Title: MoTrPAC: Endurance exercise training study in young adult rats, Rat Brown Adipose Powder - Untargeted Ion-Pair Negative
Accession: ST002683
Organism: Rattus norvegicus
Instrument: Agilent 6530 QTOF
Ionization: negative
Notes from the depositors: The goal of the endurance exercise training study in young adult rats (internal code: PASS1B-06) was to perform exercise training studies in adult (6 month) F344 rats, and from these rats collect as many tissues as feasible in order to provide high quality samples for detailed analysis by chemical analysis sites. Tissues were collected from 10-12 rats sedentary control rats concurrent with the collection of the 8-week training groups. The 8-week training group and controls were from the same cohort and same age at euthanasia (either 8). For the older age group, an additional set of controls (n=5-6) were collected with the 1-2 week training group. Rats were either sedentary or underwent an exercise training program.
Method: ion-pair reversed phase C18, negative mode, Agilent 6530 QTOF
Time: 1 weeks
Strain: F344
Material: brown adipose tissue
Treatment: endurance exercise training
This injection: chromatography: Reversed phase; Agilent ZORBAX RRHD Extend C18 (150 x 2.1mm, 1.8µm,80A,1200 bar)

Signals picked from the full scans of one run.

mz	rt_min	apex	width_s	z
314.028	1.43	5.1e3	13	-
464.097	1.43	4.8e3	6	-
406.149	1.43	4.6e3	5	-
239.115	1.43	4.6e3	9	-
99.009	1.43	4.6e3	11	-
349.091	1.43	4.1e3	7	-
129.019	1.43	3.9e3	8	-
214.182	1.43	3.8e3	11	-
111.009	1.43	3.7e3	5	-
418.136	1.43	3.7e3	9	-
605.113	1.43	3.3e3	5	-
320.074	1.43	3.3e3	8	-
412.117	1.43	3.2e3	9	-
355.060	1.43	3.1e3	11	-
611.144	1.43	2.9e3	12	-
284.089	1.43	2.6e3	10	-
436.056	1.43	2.6e3	4	-
96.970	1.43	2.3e3	9	-
411.163	1.43	2.1e3	4	-
388.175	1.43	2.1e3	6	-
506.145	1.43	2.1e3	15	-
112.988	1.45	5.1e3	8	-
142.999	1.45	4.4e3	12	-
413.124	1.45	3.5e3	9	1
346.057	1.45	3.0e3	11	-
260.149	1.45	2.8e3	6	-
301.151	1.45	2.3e3	9	-
343.161	1.45	2.2e3	6	-
494.119	1.45	2.1e3	7	-
274.061	1.47	8.7e3	11	1
296.135	1.47	6.1e3	10	1
356.065	1.47	5.7e3	9	-
374.036	1.47	4.4e3	9	-
377.043	1.47	2.3e3	12	-
431.094	1.47	2.1e3	10	-
376.033	1.47	2.0e3	10	-
198.075	1.48	7.6e3	11	-
292.033	1.48	4.3e3	11	-
361.076	1.48	3.1e3	8	-
458.041	1.48	2.4e3	10	-
201.047	1.48	2.3e3	6	-
280.077	1.48	2.3e3	10	-
459.045	1.50	2.1e3	11	-
294.030	1.50	2.1e3	12	-
232.012	1.52	3.1e3	12	-
437.064	1.52	2.5e3	11	-
456.040	1.52	2.5e3	10	-
438.067	1.52	2.2e3	9	-
222.015	1.58	5.3e3	14	-
627.096	1.58	3.1e3	14	-
486.078	1.58	3.0e3	10	-
281.032	1.61	5.3e3	7	-
378.999	1.61	3.4e3	10	1
318.984	1.61	2.8e3	12	-
422.966	1.61	2.7e3	10	-
239.939	1.61	2.2e3	7	-
768.115	1.61	2.1e3	7	-
303.013	1.63	9.2e3	10	-
444.032	1.63	4.7e3	8	-
337.956	1.63	4.1e3	10	-
255.953	1.63	3.8e3	6	-
466.013	1.63	3.2e3	10	-
298.002	1.63	2.9e3	21	-
460.000	1.63	2.6e3	9	-
287.008	1.63	2.2e3	20	-
383.098	1.63	2.0e3	6	-
400.981	1.65	4.8e3	13	-
395.970	1.65	2.8e3	8	-
477.973	1.65	2.4e3	34	-
385.015	1.65	2.2e3	15	-
495.942	1.65	2.1e3	12	1
419.960	1.66	2.9e3	14	-
319.984	1.68	7.1e3	12	-
401.986	1.68	4.3e3	16	-
495.945	1.68	2.1e3	19	1
326.002	1.70	3.8e3	18	-
483.988	1.70	3.3e3	29	-
243.063	1.70	2.8e3	16	-
410.939	1.71	2.5e3	12	-
211.001	1.71	2.0e3	10	-
409.014	1.73	2.4e3	7	-
195.998	1.73	2.0e3	5	-
282.053	1.75	3.0e3	5	-
476.967	1.75	2.5e3	17	-
311.046	1.76	2.8e3	10	-
484.999	1.76	2.1e3	9	-
193.023	1.76	2.1e3	10	-
393.050	1.76	2.0e3	11	-
563.996	1.78	3.6e3	9	-
577.040	1.78	2.6e3	9	-
491.012	1.78	2.0e3	9	-
319.077	1.80	6.9e3	7	1
406.008	1.80	5.6e3	12	1
477.065	1.80	5.5e3	8	-
395.062	1.80	4.7e3	8	-
328.107	1.80	4.6e3	9	-
394.053	1.80	3.9e3	8	-
464.018	1.80	3.7e3	23	-
295.040	1.80	3.3e3	7	-
413.033	1.80	3.0e3	8	-
263.985	1.80	2.9e3	10	-
495.038	1.80	2.8e3	6	-
497.035	1.80	2.3e3	6	-
470.039	1.81	7.7e3	10	1
375.135	1.81	6.6e3	8	1
324.006	1.81	6.0e3	10	-
488.011	1.81	5.6e3	10	1
559.067	1.81	3.9e3	7	-
233.022	1.81	3.9e3	8	-
481.993	1.81	3.8e3	10	-
312.050	1.81	3.7e3	9	-
570.014	1.81	3.6e3	11	1
552.041	1.81	3.6e3	10	1
646.000	1.81	3.5e3	11	-
546.023	1.81	3.0e3	13	-
401.078	1.81	2.7e3	6	-
476.057	1.81	2.3e3	10	-
324.092	1.81	2.1e3	7	-
286.104	1.83	2.7e3	11	-
512.025	1.83	2.4e3	11	-
523.978	1.83	2.2e3	10	-
565.990	1.83	2.2e3	25	-
206.010	1.85	3.6e3	15	-
430.024	1.85	2.3e3	10	-
496.957	1.85	2.0e3	11	-
628.025	1.86	2.2e3	14	-
143.992	1.88	5.9e3	19	-
61.989	1.88	4.2e3	19	-
476.965	1.90	5.3e3	20	-
146.966	1.90	4.9e3	32	-
374.926	1.90	2.5e3	21	-
116.972	1.90	2.3e3	27	-
219.978	1.91	2.2e3	19	-
475.971	1.91	2.1e3	22	-
482.983	1.93	4.6e3	20	-
394.962	1.93	3.9e3	17	-
492.946	1.93	3.3e3	11	-
658.945	1.93	2.4e3	21	-
378.905	1.93	2.2e3	10	-
364.001	1.95	2.3e3	18	-
210.923	1.95	2.1e3	30	-
281.997	1.95	2.1e3	25	-
562.988	1.96	4.3e3	21	-
580.981	1.96	4.0e3	8	-
598.958	1.96	3.5e3	18	-
512.932	1.96	2.6e3	18	-
644.987	1.96	2.3e3	17	-
368.922	1.96	2.3e3	22	-
352.947	1.96	2.2e3	20	-
236.972	1.98	7.4e3	42	-
558.968	1.98	4.9e3	19	-
422.998	1.98	4.7e3	19	-
434.951	1.98	4.5e3	20	-
516.954	1.98	4.5e3	19	1
340.995	1.98	4.0e3	18	-
505.001	1.98	3.3e3	19	-
494.939	1.98	2.7e3	23	-
416.977	2.00	5.5e3	16	1
545.015	2.00	5.3e3	17	1
592.939	2.00	3.7e3	17	-
550.891	2.00	2.9e3	17	-
223.020	2.00	2.8e3	27	-
532.928	2.00	2.8e3	11	-
252.969	2.00	2.7e3	13	-
450.922	2.00	2.6e3	18	-
532.975	2.00	2.3e3	13	-
452.924	2.00	2.3e3	10	-
564.989	2.00	2.2e3	24	-
594.934	2.00	2.1e3	21	-
756.943	2.00	2.0e3	11	-
376.922	2.00	2.0e3	23	-
480.985	2.01	1.0e4	21	-
397.005	2.01	8.0e3	12	1
316.979	2.01	7.8e3	35	1
250.973	2.01	6.3e3	9	-
414.976	2.01	5.2e3	11	-
479.000	2.01	4.3e3	8	-
321.019	2.01	3.6e3	11	-
232.870	2.01	3.6e3	15	-
720.974	2.01	3.2e3	17	-
732.931	2.01	3.0e3	18	-
590.941	2.01	2.7e3	12	-
235.979	2.01	2.7e3	24	-
436.947	2.01	2.6e3	17	-
627.017	2.01	2.5e3	16	-
410.947	2.01	2.5e3	10	-
220.009	2.01	2.4e3	11	-
696.926	2.01	2.2e3	16	-
734.928	2.01	2.2e3	17	-
696.987	2.01	2.1e3	20	-
587.002	2.01	2.1e3	16	-
680.961	2.01	2.1e3	17	-
370.923	2.01	2.1e3	13	-
214.859	2.01	2.0e3	16	-
538.999	2.03	8.7e3	17	1
492.956	2.03	4.7e3	9	1
510.935	2.03	4.6e3	16	-
614.927	2.03	2.7e3	20	-
557.974	2.03	2.5e3	20	-
552.889	2.03	2.5e3	16	-
614.986	2.03	2.4e3	17	-
662.988	2.03	2.2e3	18	-
214.181	2.03	2.1e3	14	-
814.938	2.03	2.0e3	7	-
456.996	2.05	9.9e3	18	-
375.019	2.05	6.9e3	9	-
498.983	2.05	5.6e3	17	-
621.001	2.05	4.6e3	16	-
580.986	2.05	4.1e3	8	-
576.942	2.05	3.9e3	19	-
387.027	2.05	3.9e3	27	-
315.002	2.05	3.8e3	11	-
656.955	2.05	3.5e3	18	-
334.974	2.05	3.4e3	15	-
572.963	2.05	3.3e3	9	-
490.967	2.05	3.2e3	8	-
496.967	2.05	3.2e3	11	-
640.970	2.05	3.0e3	16	-
714.959	2.05	2.9e3	19	-
296.901	2.05	2.9e3	18	-
632.957	2.05	2.7e3	22	-
514.956	2.05	2.3e3	11	-
508.939	2.05	2.3e3	9	-
634.886	2.05	2.2e3	15	-
293.051	2.05	2.1e3	9	-
654.954	2.05	2.1e3	7	-
392.965	2.06	7.4e3	29	1
638.974	2.06	6.6e3	16	-
574.951	2.06	5.2e3	22	-
332.976	2.06	5.1e3	10	-
490.962	2.06	3.4e3	12	-
293.021	2.06	3.1e3	10	-
399.984	2.06	2.9e3	16	-
652.927	2.06	2.8e3	19	-
481.986	2.06	2.7e3	14	-
674.941	2.06	2.3e3	8	-
554.988	2.06	2.1e3	5	-
305.023	2.08	4.1e3	24	-
703.003	2.08	3.0e3	15	-
382.012	2.08	2.9e3	18	-
550.956	2.08	2.4e3	10	-
469.030	2.08	2.4e3	26	-
650.930	2.08	2.2e3	21	-
560.988	2.08	2.2e3	10	-
314.873	2.08	2.1e3	16	-
318.976	2.10	3.5e3	23	-
256.094	2.10	2.0e3	15	-
442.040	2.11	3.5e3	9	-
460.012	2.11	2.7e3	8	-
420.059	2.13	5.3e3	13	-
262.070	2.13	5.2e3	10	-
378.011	2.13	2.8e3	11	-
360.038	2.13	2.5e3	11	-
438.031	2.13	2.2e3	11	-
344.072	2.13	2.2e3	10	-
524.044	2.13	2.0e3	8	-
356.029	2.15	4.0e3	10	-
284.051	2.15	2.3e3	7	-
338.057	2.16	7.6e3	12	-
202.048	2.16	2.1e3	9	-
549.051	2.16	2.0e3	9	-
497.151	2.18	2.9e3	8	-
360.138	2.18	2.6e3	5	-
473.062	2.18	2.6e3	11	-
467.048	2.18	2.6e3	24	-
509.105	2.18	2.5e3	8	-
208.985	2.18	2.4e3	42	-
449.082	2.18	2.4e3	6	-
573.135	2.18	2.2e3	9	-
500.167	2.18	2.2e3	7	-
409.130	2.20	6.7e3	9	-
415.148	2.20	6.2e3	8	-
189.097	2.20	5.8e3	8	-
491.133	2.20	5.5e3	10	-
562.206	2.20	5.0e3	7	1
339.164	2.20	4.6e3	7	-
354.084	2.20	4.1e3	9	-
568.225	2.20	3.8e3	8	-
639.299	2.20	3.0e3	5	-
392.152	2.20	2.5e3	7	-
498.174	2.20	2.3e3	6	-
580.169	2.20	2.3e3	7	-
689.286	2.20	2.2e3	5	-
289.184	2.21	8.4e3	7	-
383.126	2.21	7.3e3	6	-
486.221	2.21	6.9e3	6	1
480.202	2.21	6.7e3	6	1
436.243	2.21	6.3e3	6	-
430.223	2.21	4.6e3	5	-
512.226	2.21	4.3e3	7	1
427.102	2.21	3.5e3	8	-
448.194	2.21	3.2e3	4	-
633.279	2.21	2.8e3	5	-
492.239	2.21	2.7e3	5	-
644.208	2.21	2.3e3	7	-
620.120	2.21	2.3e3	7	1
589.319	2.21	2.2e3	6	-
342.173	2.21	2.2e3	7	-
454.215	2.21	2.1e3	5	-
304.103	2.23	5.6e3	9	-
429.098	2.23	2.8e3	7	-
507.159	2.23	2.0e3	6	-
325.042	2.25	5.0e3	7	-
236.004	2.25	3.9e3	13	-
386.108	2.25	2.7e3	12	-
398.063	2.25	2.2e3	14	-
469.136	2.25	2.1e3	7	-
533.164	2.25	2.1e3	9	-
457.180	2.25	2.0e3	10	-
629.150	2.25	2.0e3	8	-
380.090	2.26	3.4e3	10	-
326.988	2.26	3.2e3	13	-
462.092	2.26	2.6e3	12	-
540.106	2.28	2.8e3	13	-
556.972	2.30	5.1e3	10	-
562.990	2.30	3.0e3	4	-
616.090	2.30	2.9e3	25	-
588.028	2.30	2.2e3	7	-
534.085	2.31	5.7e3	26	-
458.102	2.31	5.4e3	23	-
546.041	2.31	5.0e3	28	-
528.068	2.31	3.4e3	23	-
610.070	2.31	2.9e3	12	-
630.039	2.31	2.8e3	14	-
407.067	2.31	2.4e3	6	-
466.035	2.31	2.1e3	13	-
494.071	2.31	2.0e3	8	-
424.140	2.31	2.0e3	8	-
552.059	2.33	5.0e3	27	-
535.104	2.33	3.3e3	13	-
611.176	2.33	3.1e3	22	-
345.992	2.33	3.0e3	20	-
710.047	2.33	2.9e3	6	-
681.144	2.33	2.7e3	18	-
506.024	2.33	2.5e3	20	-
476.076	2.33	2.5e3	23	-
394.072	2.33	2.4e3	23	-
376.098	2.35	7.7e3	23	-
470.056	2.35	7.2e3	24	-
464.037	2.35	4.0e3	22	-
111.021	2.35	3.8e3	14	-
625.201	2.35	3.1e3	10	-
705.135	2.35	2.8e3	21	-
629.155	2.35	2.7e3	16	-
554.057	2.35	2.6e3	25	-
718.218	2.35	2.0e3	7	-
218.111	2.36	5.6e3	11	-
605.159	2.36	5.1e3	21	-
617.113	2.36	4.8e3	12	-
453.194	2.36	4.6e3	9	-
517.138	2.36	3.6e3	12	-
699.116	2.36	3.3e3	17	-
499.068	2.36	3.2e3	12	-
217.854	2.36	3.1e3	65	-
687.164	2.36	2.4e3	21	-
279.039	2.36	2.3e3	11	-
752.219	2.36	2.1e3	8	1
385.947	2.36	2.1e3	23	-
549.145	2.36	2.0e3	9	-
641.120	2.36	2.0e3	13	-
377.123	2.38	9.9e3	8	1
294.096	2.38	9.8e3	23	-
459.126	2.38	9.2e3	10	1
600.249	2.38	9.0e3	8	-
530.198	2.38	8.7e3	8	1
594.230	2.38	8.3e3	9	1
114.934	2.38	7.2e3	15	-
671.323	2.38	6.6e3	8	1
601.270	2.38	6.4e3	6	-
310.151	2.38	6.1e3	7	-
270.005	2.38	5.6e3	9	-
246.028	2.38	5.2e3	12	-
683.276	2.38	5.0e3	7	-
465.145	2.38	5.0e3	9	-
368.077	2.38	4.6e3	11	-
676.234	2.38	4.2e3	10	-
689.295	2.38	4.1e3	6	-
547.149	2.38	3.9e3	12	-
599.142	2.38	3.8e3	12	-
312.069	2.38	3.1e3	10	-
776.209	2.38	3.1e3	9	-
606.184	2.38	3.1e3	5	-
753.327	2.38	3.0e3	7	-
505.087	2.38	3.0e3	12	-
448.281	2.38	2.9e3	5	-
770.188	2.38	2.9e3	9	-
538.217	2.38	2.8e3	6	-
379.174	2.38	2.6e3	4	-
303.046	2.38	2.6e3	14	-
467.142	2.38	2.6e3	7	-
670.215	2.38	2.5e3	8	-
429.103	2.38	2.5e3	8	-
702.293	2.38	2.5e3	6	-
696.203	2.38	2.5e3	8	-
317.102	2.38	2.2e3	5	-
695.314	2.38	2.2e3	4	-
558.162	2.38	2.2e3	5	-
687.290	2.38	2.1e3	4	-
381.137	2.38	2.1e3	5	-
306.051	2.40	1.0e4	21	1
